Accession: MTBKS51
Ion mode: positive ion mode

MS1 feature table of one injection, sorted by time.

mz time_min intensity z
640.552 15.80 6.0e1 -
365.281 15.80 5.6e1 -
349.277 15.80 5.6e1 -
373.245 15.80 3.3e1 -
354.193 15.80 3.1e1 -
658.506 15.81 1.3e2 -
465.398 15.81 1.2e2 -
515.416 15.81 1.0e2 -
451.384 15.81 1.0e2 -
648.625 15.81 1.0e2 -
607.568 15.81 9.7e1 -
469.434 15.81 8.6e1 -
502.412 15.81 7.0e1 -
397.338 15.81 6.0e1 -
474.377 15.81 6.0e1 -
514.412 15.81 5.6e1 -
245.878 15.81 5.2e1 -
354.279 15.81 4.8e1 -
387.259 15.81 3.5e1 -
428.402 15.81 3.2e1 -
535.483 15.82 1.2e2 -
527.431 15.82 1.1e2 -
526.527 15.82 1.0e2 -
678.674 15.82 6.9e1 -
149.022 15.82 6.7e1 -
422.363 15.82 6.6e1 -
597.484 15.82 6.3e1 -
431.327 15.82 5.9e1 -
625.498 15.82 5.3e1 -
716.548 15.82 4.7e1 -
142.991 15.82 4.2e1 -
710.615 15.82 3.6e1 -
540.541 15.83 1.3e2 -
628.533 15.83 1.3e2 -
453.401 15.83 1.0e2 -
632.595 15.83 1.0e2 -
473.362 15.83 9.8e1 -
391.289 15.83 6.4e1 -
712.606 15.83 5.8e1 -
412.369 15.83 4.4e1 -
375.267 15.83 3.9e1 -
688.508 15.83 3.8e1 -
715.199 15.83 3.2e1 -
592.560 15.84 1.3e2 -
620.593 15.84 1.2e2 -
463.385 15.84 1.2e2 -
598.497 15.84 8.4e1 -
397.209 15.84 8.1e1 -
744.568 15.84 5.6e1 -
395.331 15.84 4.7e1 -
625.629 15.84 4.7e1 -
527.540 15.84 4.0e1 -
549.503 15.85 1.1e2 -
702.533 15.85 1.0e2 -
523.488 15.85 1.0e2 -
659.506 15.85 8.3e1 -
657.554 15.85 7.6e1 -
673.632 15.85 3.5e1 -
608.595 15.86 1.3e2 -
479.422 15.86 1.2e2 -
521.464 15.86 1.2e2 -
396.330 15.86 1.2e2 -
507.454 15.86 1.1e2 -
543.447 15.86 1.0e2 -
437.368 15.86 1.0e2 -
476.399 15.86 8.4e1 -
409.344 15.86 7.1e1 -
674.641 15.86 6.3e1 -
394.337 15.86 6.0e1 -
747.554 15.86 5.8e1 -
352.292 15.86 5.2e1 -
291.251 15.86 5.1e1 -
541.545 15.86 4.7e1 -
486.369 15.86 4.6e1 -
434.356 15.86 4.2e1 -
322.291 15.86 3.6e1 -
610.186 15.86 3.2e1 -
438.375 15.86 1.3e2 -
452.397 15.86 1.3e2 -
588.537 15.86 1.2e2 -
545.452 15.86 1.2e2 -
435.356 15.86 1.2e2 -
557.448 15.86 9.8e1 -
436.370 15.86 8.6e1 -
419.324 15.86 8.5e1 -
644.598 15.86 7.9e1 -
457.347 15.86 7.5e1 -
539.427 15.86 6.8e1 -
446.342 15.86 6.7e1 -
647.622 15.86 5.0e1 -
705.520 15.86 4.7e1 -
535.474 15.87 1.2e2 -
636.631 15.87 1.2e2 -
527.423 15.87 1.1e2 -
558.479 15.87 1.1e2 -
616.574 15.87 8.8e1 -
425.371 15.87 7.3e1 -
407.328 15.87 6.9e1 -
422.357 15.87 6.4e1 -
690.657 15.87 6.4e1 -
716.534 15.87 5.3e1 -
678.253 15.87 5.1e1 -
711.598 15.87 3.7e1 -
513.416 15.88 1.1e2 -
571.468 15.88 1.0e2 -
490.420 15.88 9.3e1 -
547.488 15.88 9.0e1 -
575.517 15.88 8.8e1 -
664.650 15.88 8.0e1 -
790.574 15.88 5.5e1 -
426.397 15.88 4.6e1 -
494.807 15.88 3.6e1 -
327.258 15.88 3.4e1 -
651.660 15.88 3.1e1 -
517.435 15.89 1.3e2 -
466.411 15.89 1.1e2 -
406.925 15.89 1.0e2 -
610.609 15.89 1.0e2 -
411.354 15.89 1.0e2 -
439.381 15.89 9.5e1 -
391.282 15.89 9.1e1 -
555.455 15.89 8.2e1 -
641.524 15.89 8.0e1 -
415.299 15.89 7.5e1 -
686.525 15.89 7.1e1 -
611.485 15.89 6.0e1 -
712.626 15.89 5.3e1 -
384.339 15.89 4.0e1 -
485.376 15.90 1.2e2 -
451.392 15.90 1.1e2 -
461.373 15.90 9.9e1 -
539.522 15.90 9.2e1 -
599.496 15.90 9.1e1 -
700.569 15.90 7.1e1 -
474.383 15.90 6.0e1 -
223.984 15.90 5.9e1 -
652.669 15.90 5.8e1 -
413.267 15.90 3.5e1 -
604.564 15.91 1.4e2 -
618.578 15.91 1.3e2 -
480.427 15.91 1.3e2 -
481.430 15.91 1.3e2 -
477.407 15.91 1.3e2 -
499.390 15.91 1.0e2 -
585.482 15.91 9.3e1 -
541.435 15.91 8.9e1 -
530.453 15.91 8.6e1 -
391.288 15.91 8.6e1 -
363.263 15.91 8.2e1 -
703.537 15.91 7.0e1 -
353.286 15.91 6.0e1 -
597.604 15.91 4.7e1 -
352.303 15.91 4.5e1 -
745.593 15.91 3.8e1 -
195.120 15.91 3.4e1 -
586.498 15.91 1.2e2 -
547.469 15.91 1.2e2 -
509.462 15.91 1.0e2 -
486.389 15.91 6.2e1 -
617.573 15.91 5.4e1 -
453.779 15.91 3.1e1 -
579.527 15.92 1.3e2 -
491.423 15.92 1.2e2 -
549.487 15.92 1.2e2 -
424.355 15.92 1.1e2 -
492.440 15.92 9.8e1 -
678.668 15.92 6.4e1 -
429.313 15.92 5.6e1 -
661.632 15.92 5.3e1 -
713.593 15.92 4.7e1 -
500.509 15.92 3.5e1 -
494.452 15.93 1.3e2 -
503.413 15.93 1.2e2 -
622.614 15.93 1.1e2 1
605.552 15.93 1.1e2 -
537.505 15.93 1.1e2 -
565.527 15.93 1.1e2 -
603.534 15.93 1.0e2 -
634.621 15.93 9.9e1 -
366.314 15.93 9.7e1 -
476.403 15.93 8.9e1 -
427.373 15.93 7.0e1 -
419.332 15.93 7.0e1 -
397.333 15.93 6.3e1 -
690.666 15.93 5.4e1 -
336.287 15.93 5.3e1 -
514.424 15.93 5.3e1 -
661.498 15.93 4.4e1 -
458.335 15.93 3.8e1 -
594.581 15.94 1.3e2 1
587.492 15.94 1.1e2 -
642.563 15.94 9.5e1 -
591.552 15.94 7.6e1 -
365.284 15.94 6.8e1 -
448.372 15.94 6.3e1 -
716.564 15.94 5.6e1 -
527.530 15.94 5.3e1 -
351.264 15.94 5.1e1 -
459.348 15.95 1.2e2 -
533.471 15.95 1.0e2 -
